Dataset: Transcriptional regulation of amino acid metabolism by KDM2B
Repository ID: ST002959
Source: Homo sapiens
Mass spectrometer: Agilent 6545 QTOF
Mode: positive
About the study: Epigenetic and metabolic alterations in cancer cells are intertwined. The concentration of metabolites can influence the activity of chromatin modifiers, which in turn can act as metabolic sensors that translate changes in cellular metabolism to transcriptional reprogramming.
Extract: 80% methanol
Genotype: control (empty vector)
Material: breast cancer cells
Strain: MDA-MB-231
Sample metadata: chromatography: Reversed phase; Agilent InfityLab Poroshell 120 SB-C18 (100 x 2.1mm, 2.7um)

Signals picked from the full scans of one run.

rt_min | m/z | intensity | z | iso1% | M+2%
12.97 | 283.2626 | 1.5e5 | - | - | -
12.98 | 366.2369 | 2.7e5 | 2 | 63 | -
12.98 | 163.1325 | 1.8e5 | - | - | -
12.98 | 139.1113 | 1.6e5 | - | - | -
12.99 | 679.4356 | 2.1e5 | - | - | -
12.99 | 438.2464 | 1.9e5 | 2 | 37 | -
12.99 | 225.1844 | 1.7e5 | - | - | -
13.00 | 434.2737 | 2.7e5 | 1 | 20 | -
13.00 | 328.2110 | 2.0e5 | - | - | -
13.01 | 215.1635 | 4.4e5 | - | - | -
13.01 | 260.2213 | 2.3e5 | - | - | -
13.01 | 247.1636 | 1.7e5 | - | - | -
13.01 | 177.0064 | 1.7e5 | - | - | -
13.02 | 197.1643 | 1.0e6 | - | - | -
13.02 | 303.1793 | 1.7e5 | - | - | -
13.02 | 301.2000 | 1.6e5 | - | - | -
13.04 | 133.0790 | 1.2e6 | - | - | -
13.04 | 320.2057 | 3.7e5 | 1 | 15 | -
13.04 | 163.1112 | 2.7e5 | - | - | -
13.04 | 348.2372 | 1.7e5 | - | - | -
13.05 | 255.1585 | 1.7e5 | - | - | -
13.06 | 273.2524 | 1.3e6 | 1 | 16 | -
13.06 | 305.2791 | 6.8e5 | - | - | -
13.06 | 219.1739 | 4.7e5 | - | - | -
13.06 | 236.2004 | 2.3e5 | - | - | -
13.06 | 193.1580 | 1.7e5 | - | - | -
13.07 | 103.1312 | 6.6e5 | - | - | -
13.07 | 243.1948 | 4.6e5 | - | - | -
13.07 | 283.2002 | 2.8e5 | 1 | 20 | -
13.07 | 203.1060 | 2.6e5 | - | - | -
13.07 | 318.2268 | 2.0e5 | - | - | -
13.08 | 257.2217 | 4.9e5 | - | - | -
13.08 | 265.1424 | 2.5e5 | - | - | -
13.08 | 253.1790 | 1.6e5 | 1 | 18 | -
13.09 | 270.2053 | 4.0e5 | - | - | -
13.11 | 134.9961 | 3.3e5 | - | - | -
13.12 | 475.9688 | 1.8e5 | 3 | 99 | -
13.13 | 713.4503 | 3.6e5 | 2 | 91 | -
13.14 | 249.1841 | 4.1e5 | - | - | -
13.14 | 344.2419 | 1.6e5 | - | - | -
13.16 | 310.1637 | 3.0e5 | - | - | -
13.16 | 166.0859 | 2.3e5 | - | - | -
13.16 | 93.0549 | 1.8e5 | - | - | -
13.16 | 293.1740 | 1.7e5 | - | - | -
13.16 | 325.2001 | 1.6e5 | - | - | -
13.18 | 826.5790 | 9.6e5 | 1 | 48 | 13
13.18 | 773.4938 | 6.7e5 | 1 | 53 | -
13.18 | 475.3643 | 6.1e5 | 1 | 29 | -
13.18 | 223.6193 | 3.8e5 | - | - | -
13.18 | 460.2113 | 2.8e5 | - | - | -
13.18 | 1171.8205 | 2.5e5 | 1 | 82 | -
13.18 | 616.4779 | 2.0e5 | - | - | -
13.18 | 476.1826 | 1.9e5 | - | - | -
13.18 | 447.3328 | 1.7e5 | - | - | -
13.18 | 824.6004 | 1.6e5 | - | - | -
13.18 | 520.2267 | 1.6e5 | - | - | -
13.19 | 407.3008 | 1.1e6 | - | - | -
13.19 | 435.3309 | 7.6e5 | - | - | -
13.19 | 437.3105 | 6.0e5 | 1 | 26 | -
13.19 | 291.1914 | 4.3e5 | - | - | -
13.19 | 414.2143 | 3.6e5 | - | - | -
13.19 | 361.2322 | 3.3e5 | - | - | -
13.19 | 706.4401 | 2.9e5 | - | - | -
13.19 | 794.5511 | 2.3e5 | - | - | -
13.19 | 503.2012 | 2.0e5 | - | - | -
13.19 | 339.2022 | 1.8e5 | - | - | -
13.20 | 225.1951 | 2.0e5 | - | - | -
13.21 | 182.9845 | 4.4e5 | - | - | -
13.21 | 230.2110 | 3.6e5 | - | - | -
13.21 | 257.1740 | 3.4e5 | - | - | -
13.21 | 274.2008 | 2.4e5 | - | - | -
13.21 | 315.2637 | 2.1e5 | - | - | -
13.21 | 229.1791 | 1.5e5 | - | - | -
13.22 | 271.1897 | 4.4e5 | - | - | -
13.22 | 139.1113 | 1.6e5 | - | - | -
13.23 | 242.2300 | 3.7e5 | - | - | -
13.24 | 177.1270 | 4.2e5 | - | - | -
13.24 | 302.2314 | 3.6e5 | - | - | -
13.26 | 304.2109 | 2.2e5 | - | - | -
13.26 | 442.3357 | 1.9e5 | - | - | -
13.27 | 219.1586 | 8.1e5 | 1 | 13 | -
13.27 | 212.1831 | 2.3e5 | - | - | -
13.27 | 273.2053 | 1.5e5 | - | - | -
13.28 | 236.1850 | 5.7e5 | - | - | -
13.28 | 230.1743 | 2.6e5 | - | - | -
13.28 | 264.2163 | 2.0e5 | - | - | -
13.28 | 111.0805 | 2.0e5 | - | - | -
13.29 | 335.0901 | 1.1e6 | 1 | 21 | -
13.29 | 195.1374 | 5.1e5 | 1 | 14 | -
13.29 | 213.1477 | 3.0e5 | - | - | -
13.29 | 167.1425 | 2.5e5 | - | - | -
13.29 | 227.1636 | 2.5e5 | - | - | -
13.29 | 258.2058 | 2.2e5 | - | - | -
13.29 | 163.1324 | 2.0e5 | - | - | -
13.30 | 231.1586 | 7.3e5 | - | - | -
13.30 | 217.1429 | 3.3e5 | - | - | -
13.30 | 309.1799 | 2.6e5 | - | - | -
13.30 | 253.1405 | 1.9e5 | - | - | -
13.30 | 149.1322 | 1.8e5 | - | - | -
13.30 | 234.1694 | 1.7e5 | - | - | -
13.30 | 338.1951 | 1.6e5 | - | - | -
13.32 | 248.1851 | 1.5e6 | 1 | 11 | -
13.32 | 259.1894 | 1.3e6 | 1 | 14 | -
13.32 | 276.2163 | 1.7e5 | - | - | -
13.33 | 343.1869 | 4.2e5 | - | - | -
13.34 | 242.2107 | 3.5e5 | - | - | -
13.34 | 321.2734 | 1.7e5 | - | - | -
13.34 | 318.2272 | 1.7e5 | - | - | -
13.35 | 350.1016 | 1.3e6 | 1 | 26 | -
13.35 | 841.4808 | 4.1e5 | 1 | 39 | 36
13.35 | 427.2667 | 3.7e5 | 2 | 50 | -
13.35 | 320.2056 | 2.8e5 | - | - | -
13.35 | 269.2106 | 2.1e5 | - | - | -
13.36 | 327.0073 | 1.1e6 | 1 | 10 | 92
13.36 | 289.2474 | 7.1e5 | - | - | -
13.36 | 245.1932 | 4.6e5 | - | - | -
13.36 | 165.1269 | 4.5e5 | - | - | -
13.36 | 331.0017 | 3.3e5 | - | - | -
13.36 | 212.1638 | 2.8e5 | - | - | -
13.36 | 374.0615 | 2.6e5 | 1 | 16 | 31
13.36 | 287.2205 | 2.3e5 | - | - | -
13.36 | 303.1792 | 2.1e5 | - | - | -
13.36 | 853.5253 | 1.5e5 | 1 | 50 | -
13.36 | 251.1996 | 1.5e5 | - | - | -
13.37 | 314.3048 | 4.0e5 | 1 | 26 | -
13.37 | 258.1001 | 3.9e5 | - | - | -
13.37 | 262.2004 | 3.3e5 | - | - | -
13.37 | 372.0647 | 2.2e5 | 1 | 15 | -
13.37 | 442.2058 | 1.6e5 | - | - | -
13.39 | 313.1793 | 2.3e5 | - | - | -
13.39 | 331.1894 | 1.8e5 | - | - | -
13.39 | 267.2673 | 1.7e5 | - | - | -
13.39 | 150.0152 | 1.5e5 | - | - | -
13.40 | 224.0622 | 4.0e5 | - | - | -
13.40 | 348.2733 | 3.6e5 | - | - | -
13.41 | 134.9962 | 3.5e5 | - | - | -
13.41 | 225.0597 | 2.8e5 | - | - | -
13.41 | 246.1691 | 2.7e5 | - | - | -
13.41 | 355.1737 | 1.5e5 | - | - | -
13.42 | 237.0786 | 3.2e5 | - | - | -
13.42 | 229.1428 | 2.8e5 | - | - | -
13.43 | 163.1112 | 3.1e5 | 1 | 12 | -
13.43 | 267.1946 | 2.0e5 | - | - | -
13.43 | 233.1743 | 1.7e5 | - | - | -
13.45 | 327.1796 | 1.8e5 | - | - | -
13.47 | 153.1270 | 6.6e5 | 1 | 13 | -
13.47 | 188.1640 | 3.5e5 | - | - | -
13.47 | 167.0222 | 2.8e5 | - | - | -
13.48 | 378.2114 | 1.8e5 | 1 | 19 | -
13.49 | 242.2108 | 5.3e5 | - | - | -
13.49 | 463.2941 | 3.0e5 | 2 | 62 | -
13.49 | 240.1953 | 2.7e5 | - | - | -
13.49 | 167.1425 | 1.7e5 | - | - | -
13.52 | 235.1322 | 2.9e5 | - | - | -
13.52 | 277.1789 | 2.5e5 | - | - | -
13.52 | 206.1899 | 2.2e5 | - | - | -
13.53 | 232.1901 | 2.5e5 | - | - | -
13.54 | 286.2007 | 1.8e5 | - | - | -
13.54 | 151.1479 | 1.6e5 | - | - | -
13.55 | 426.2758 | 4.0e5 | 2 | 44 | -
13.55 | 310.2009 | 3.1e5 | - | - | -
13.55 | 268.1535 | 2.0e5 | - | - | -
13.56 | 217.1217 | 1.2e6 | 1 | 16 | -
13.56 | 219.1372 | 8.7e5 | 1 | 15 | -
13.56 | 236.1636 | 6.3e5 | - | - | -
13.56 | 264.1951 | 1.8e5 | - | - | -
13.58 | 255.2424 | 1.5e6 | 1 | 15 | -
13.59 | 133.0791 | 1.3e6 | - | - | -
13.59 | 183.1375 | 1.1e6 | 1 | 12 | -
13.59 | 487.2069 | 7.1e5 | 1 | 28 | -
13.59 | 251.1268 | 6.9e5 | 1 | 14 | -
13.59 | 137.1320 | 3.1e5 | - | - | -
13.59 | 215.1638 | 2.5e5 | - | - | -
13.59 | 532.2645 | 2.4e5 | 1 | 31 | -
13.59 | 235.1685 | 2.4e5 | - | - | -
13.59 | 200.1641 | 1.6e5 | - | - | -
13.60 | 300.3257 | 8.4e5 | 1 | 18 | -
13.60 | 504.2328 | 6.0e5 | 1 | 28 | -
13.62 | 792.4943 | 5.7e5 | 2 | 89 | -
13.62 | 528.6665 | 3.7e5 | 3 | 100 | -
13.62 | 114.0913 | 2.9e5 | - | - | -
13.63 | 785.4894 | 6.1e5 | 2 | 83 | -
13.63 | 821.5337 | 2.7e5 | 1 | 50 | -
13.63 | 163.1325 | 2.2e5 | - | - | -
13.63 | 523.9946 | 1.8e5 | 3 | 91 | -
13.65 | 285.2055 | 4.5e5 | - | - | -
13.65 | 255.1219 | 3.6e5 | 1 | 13 | -
13.65 | 328.2110 | 3.2e5 | - | - | -
13.65 | 293.1736 | 3.1e5 | - | - | -
13.65 | 209.1167 | 2.6e5 | - | - | -
13.65 | 333.1657 | 2.3e5 | - | - | -
13.65 | 213.1478 | 2.2e5 | - | - | -
13.65 | 354.2264 | 2.1e5 | 1 | 24 | -
13.65 | 139.1115 | 1.5e5 | - | - | -
13.66 | 267.1946 | 4.7e5 | - | - | -
13.66 | 330.2634 | 3.4e5 | 1 | 16 | -
13.66 | 294.2264 | 2.2e5 | - | - | -
13.66 | 181.1583 | 2.1e5 | - | - | -
13.66 | 399.1285 | 2.0e5 | - | - | -
13.66 | 286.2730 | 2.0e5 | - | - | -
13.66 | 398.2525 | 1.8e5 | - | - | -
13.67 | 302.2315 | 5.0e5 | 1 | 18 | -
13.68 | 237.1113 | 3.2e5 | - | - | -
13.68 | 161.0956 | 1.7e5 | - | - | -
13.68 | 223.1686 | 1.5e5 | - | - | -
13.69 | 173.0284 | 1.6e5 | - | - | -
13.70 | 228.2678 | 4.9e5 | - | - | -
13.70 | 193.1218 | 4.0e5 | - | - | -
13.70 | 770.4819 | 2.3e5 | 2 | 82 | -
13.70 | 166.0859 | 1.9e5 | - | - | -
13.70 | 513.9917 | 1.6e5 | 3 | 63 | -
13.72 | 207.1374 | 7.1e5 | 1 | 16 | -
13.72 | 224.1640 | 1.7e5 | - | - | -
13.74 | 134.9961 | 3.3e5 | - | - | -
13.74 | 349.1056 | 3.0e5 | 1 | 25 | -
13.74 | 239.2000 | 2.8e5 | - | - | -
13.75 | 240.1954 | 5.9e5 | - | - | -
13.75 | 303.2632 | 3.7e5 | - | - | -
13.75 | 144.0651 | 2.0e5 | - | - | -
13.76 | 318.2797 | 3.6e5 | 1 | 20 | -
13.76 | 427.2458 | 1.8e5 | - | - | -
13.76 | 215.1998 | 1.6e5 | - | - | -
13.78 | 432.2372 | 1.5e5 | - | - | -
13.79 | 433.3304 | 3.2e5 | 1 | 32 | -
13.79 | 245.1739 | 3.1e5 | - | - | -
13.80 | 463.2953 | 1.4e6 | 2 | 53 | -
13.80 | 925.5837 | 3.3e5 | 1 | 50 | 18
13.80 | 166.9845 | 3.2e5 | - | - | -
13.80 | 231.1585 | 3.0e5 | - | - | -
13.80 | 342.1898 | 2.3e5 | - | - | -
13.80 | 248.1851 | 1.9e5 | - | - | -
13.80 | 387.1221 | 1.9e5 | - | - | -
13.81 | 246.1478 | 1.9e5 | - | - | -
13.81 | 113.0597 | 1.6e5 | - | - | -
13.82 | 792.4961 | 1.4e6 | 2 | 97 | -
13.82 | 317.1945 | 1.1e6 | - | - | -
13.82 | 312.2159 | 1.0e6 | 1 | 16 | -
13.82 | 201.1265 | 6.2e5 | 1 | 14 | 9
13.82 | 340.2469 | 5.1e5 | 1 | 21 | -
13.82 | 362.2531 | 4.5e5 | 1 | 23 | -
13.82 | 135.0801 | 3.7e5 | - | - | -
13.82 | 331.2102 | 2.7e5 | - | - | -
13.83 | 272.2578 | 5.9e5 | - | - | -
13.85 | 245.1931 | 2.1e5 | - | - | -
13.86 | 785.4892 | 1.4e6 | 2 | 88 | -
13.86 | 209.1532 | 2.8e5 | - | - | -
13.87 | 523.9943 | 5.9e5 | 3 | 93 | -
13.88 | 284.1850 | 6.0e5 | - | - | -
13.88 | 193.1218 | 4.3e5 | - | - | -
13.88 | 249.1476 | 3.5e5 | - | - | -
13.89 | 141.0906 | 2.2e5 | - | - | -
13.89 | 221.1165 | 2.2e5 | - | - | -
13.90 | 214.2522 | 1.4e6 | 1 | 16 | -
13.90 | 254.1745 | 1.4e6 | - | - | -
13.90 | 225.0901 | 5.5e5 | - | - | -
13.90 | 352.0801 | 4.4e5 | 1 | 20 | -
13.90 | 107.0492 | 4.1e5 | - | - | -
13.90 | 537.2183 | 3.5e5 | 1 | 26 | -
13.90 | 205.1216 | 2.4e5 | - | - | -
13.90 | 520.1923 | 2.2e5 | 1 | 26 | -
13.90 | 127.0726 | 2.1e5 | - | - | -
13.90 | 443.1113 | 2.0e5 | 1 | 29 | -
13.90 | 237.1477 | 1.8e5 | - | - | -
13.92 | 282.1693 | 5.5e5 | - | - | -
13.92 | 153.0906 | 1.7e5 | - | - | -
13.93 | 163.1325 | 2.2e5 | - | - | -
13.94 | 243.1944 | 4.8e5 | - | - | -
13.94 | 229.1791 | 4.1e5 | - | - | -
13.94 | 478.2056 | 3.0e5 | 1 | 27 | -
13.94 | 287.2686 | 2.5e5 | - | - | -
13.94 | 246.2058 | 2.0e5 | - | - | -
13.96 | 260.1848 | 7.0e5 | 1 | 10 | -
13.96 | 151.1479 | 2.1e5 | - | - | -
13.99 | 235.1319 | 4.3e5 | - | - | -
13.99 | 338.1584 | 3.1e5 | 1 | 18 | -
13.99 | 227.2001 | 2.4e5 | - | - | -
13.99 | 161.0592 | 1.8e5 | - | - | -
14.00 | 197.1529 | 3.4e5 | - | - | -
14.00 | 134.9960 | 3.0e5 | - | - | -
14.00 | 289.2365 | 2.5e5 | - | - | -
14.00 | 271.2257 | 2.3e5 | - | - | -
14.00 | 215.1638 | 2.2e5 | - | - | -
14.01 | 283.2626 | 1.8e5 | - | - | -
14.01 | 240.1954 | 1.6e5 | - | - | -
14.02 | 280.1873 | 3.1e5 | - | - | -
14.02 | 318.2272 | 2.3e5 | 1 | 15 | -
14.02 | 347.2682 | 2.2e5 | - | - | -
14.03 | 277.1998 | 1.1e6 | 1 | 14 | -
14.03 | 285.2889 | 8.6e5 | 1 | 19 | -
14.03 | 322.2575 | 5.1e5 | 1 | 16 | -
14.03 | 288.2528 | 3.4e5 | - | - | -
14.03 | 267.1946 | 2.3e5 | - | - | -
14.03 | 217.1220 | 1.7e5 | - | - | -
14.03 | 299.1828 | 1.5e5 | - | - | -
14.05 | 298.2729 | 2.3e5 | - | - | -
14.06 | 271.1896 | 3.5e5 | - | - | -
14.06 | 316.2470 | 2.1e5 | - | - | -
14.07 | 183.1738 | 1.5e5 | - | - | -
14.08 | 133.0791 | 1.1e6 | - | - | -
14.08 | 127.0388 | 1.7e5 | - | - | -
14.09 | 186.2214 | 5.5e5 | - | - | -
14.12 | 315.1218 | 1.0e6 | 1 | 21 | -
14.12 | 360.1795 | 7.1e5 | 1 | 20 | -
14.12 | 301.2844 | 6.0e5 | - | - | -
14.12 | 350.2794 | 1.7e5 | - | - | -
14.12 | 271.2257 | 1.6e5 | - | - | -
14.13 | 288.2888 | 6.6e5 | - | - | -
14.15 | 294.2058 | 1.0e6 | 1 | 21 | -
14.15 | 245.1740 | 9.1e5 | - | - | -
14.15 | 259.1895 | 8.5e5 | - | - | -
14.15 | 221.1166 | 8.3e5 | 1 | 13 | -
14.15 | 129.1273 | 6.5e5 | - | - | -
14.15 | 277.1791 | 6.0e5 | - | - | -
14.15 | 322.2369 | 3.1e5 | 1 | 20 | -
14.15 | 267.1561 | 3.0e5 | - | - | -
14.15 | 253.1793 | 3.0e5 | - | - | -
14.15 | 227.1638 | 2.3e5 | - | - | -
14.15 | 411.1224 | 1.5e5 | 1 | 33 | -
14.16 | 357.3102 | 3.0e5 | - | - | -
14.16 | 450.2688 | 2.3e5 | 1 | 28 | -
14.17 | 270.3151 | 8.7e5 | - | - | -
14.17 | 533.3243 | 5.6e5 | 1 | 35 | -
14.19 | 426.1321 | 1.1e6 | 1 | 30 | -
14.19 | 203.1419 | 1.9e5 | - | - | -
14.20 | 265.1794 | 8.2e5 | 1 | 18 | -
14.20 | 346.3092 | 4.3e5 | 1 | 24 | -
14.20 | 191.1424 | 3.6e5 | - | - | -
14.20 | 173.0283 | 1.6e5 | - | - | -
14.21 | 209.1532 | 4.7e5 | - | - | -
14.21 | 256.2630 | 2.5e5 | - | - | -
14.22 | 251.1268 | 1.2e6 | - | - | -
14.22 | 199.1688 | 1.1e6 | - | - | -
14.22 | 111.1169 | 5.5e5 | - | - | -
14.22 | 217.1790 | 5.0e5 | 1 | 14 | -
14.22 | 177.0540 | 3.4e5 | - | - | -
14.22 | 280.1872 | 2.4e5 | - | - | -
14.22 | 296.1850 | 2.2e5 | - | - | -
14.22 | 289.2475 | 1.5e5 | - | - | -
14.22 | 331.2946 | 1.5e5 | - | - | -
14.23 | 198.1848 | 1.9e5 | - | - | -
14.24 | 181.0379 | 6.9e5 | - | - | -
14.26 | 488.3002 | 5.8e5 | 1 | 30 | -
14.26 | 490.2786 | 5.8e5 | 1 | 31 | -
14.26 | 135.0801 | 3.5e5 | - | - | -
14.26 | 502.2789 | 2.6e5 | 1 | 45 | 49
14.26 | 486.2646 | 2.4e5 | 1 | 37 | -
14.26 | 476.2445 | 1.9e5 | - | - | -
14.26 | 281.1373 | 1.7e5 | - | - | -
14.26 | 458.2331 | 1.5e5 | - | - | -
14.27 | 252.1709 | 2.6e5 | - | - | -
14.27 | 310.2005 | 1.6e5 | - | - | -
14.28 | 229.2153 | 1.9e5 | - | - | -
14.29 | 287.1397 | 5.7e5 | - | - | -
14.29 | 304.1668 | 3.0e5 | - | - | -
14.29 | 267.2672 | 2.0e5 | - | - | -
14.29 | 219.1738 | 1.8e5 | - | - | -
14.30 | 373.2723 | 1.5e5 | - | - | -
14.31 | 220.1456 | 2.1e5 | - | - | -
14.31 | 499.1385 | 1.6e5 | 1 | 33 | -
14.33 | 246.2057 | 2.0e5 | - | - | -
14.35 | 309.0910 | 2.1e5 | 1 | 23 | -
14.35 | 256.2261 | 1.5e5 | - | - | -
14.36 | 414.2834 | 2.0e5 | - | - | -
14.37 | 127.0387 | 1.6e5 | - | - | -
14.39 | 322.1642 | 2.9e5 | - | - | -
14.39 | 267.1946 | 2.3e5 | - | - | -
14.39 | 237.1841 | 1.9e5 | 1 | 21 | -
14.40 | 359.2416 | 2.0e5 | - | - | -
14.42 | 321.1111 | 1.6e5 | - | - | -
14.43 | 392.2532 | 5.6e5 | 1 | 22 | -
14.43 | 409.2805 | 5.6e5 | 1 | 23 | -
14.43 | 437.3120 | 1.8e5 | 1 | 21 | -
14.44 | 260.1848 | 4.1e5 | - | - | -
14.44 | 338.2320 | 4.0e5 | 1 | 18 | -
14.44 | 426.3197 | 3.0e5 | 1 | 29 | -
14.46 | 330.2634 | 6.2e5 | 1 | 19 | -
14.46 | 287.2205 | 4.0e5 | - | - | -
14.46 | 213.1843 | 3.7e5 | - | - | -
14.46 | 229.1429 | 2.9e5 | - | - | -
14.47 | 134.9961 | 2.7e5 | - | - | -
14.49 | 225.1957 | 8.6e5 | - | - | -
14.49 | 302.1954 | 1.8e5 | - | - | -
14.49 | 251.1637 | 1.6e5 | - | - | -
14.50 | 185.1532 | 6.1e5 | - | - | -
14.50 | 202.1797 | 3.2e5 | - | - | -
14.50 | 167.1426 | 3.0e5 | - | - | -
14.51 | 254.2104 | 7.7e5 | - | - | -
14.51 | 317.2790 | 4.9e5 | - | - | -
14.51 | 229.1791 | 1.5e5 | - | - | -
14.53 | 231.1371 | 2.4e5 | - | - | -
14.53 | 506.2015 | 1.8e5 | - | - | -
14.54 | 127.0726 | 2.0e5 | - | - | -
14.55 | 370.2576 | 2.8e5 | - | - | -
14.55 | 407.1117 | 2.0e5 | - | - | -
14.55 | 331.1161 | 2.0e5 | - | - | -
14.56 | 233.1531 | 2.3e5 | - | - | -
14.56 | 267.2671 | 2.3e5 | - | - | -
14.57 | 437.0306 | 3.6e5 | 1 | 18 | -
14.57 | 350.0774 | 2.9e5 | 1 | 23 | -
14.57 | 227.2000 | 2.0e5 | - | - | -
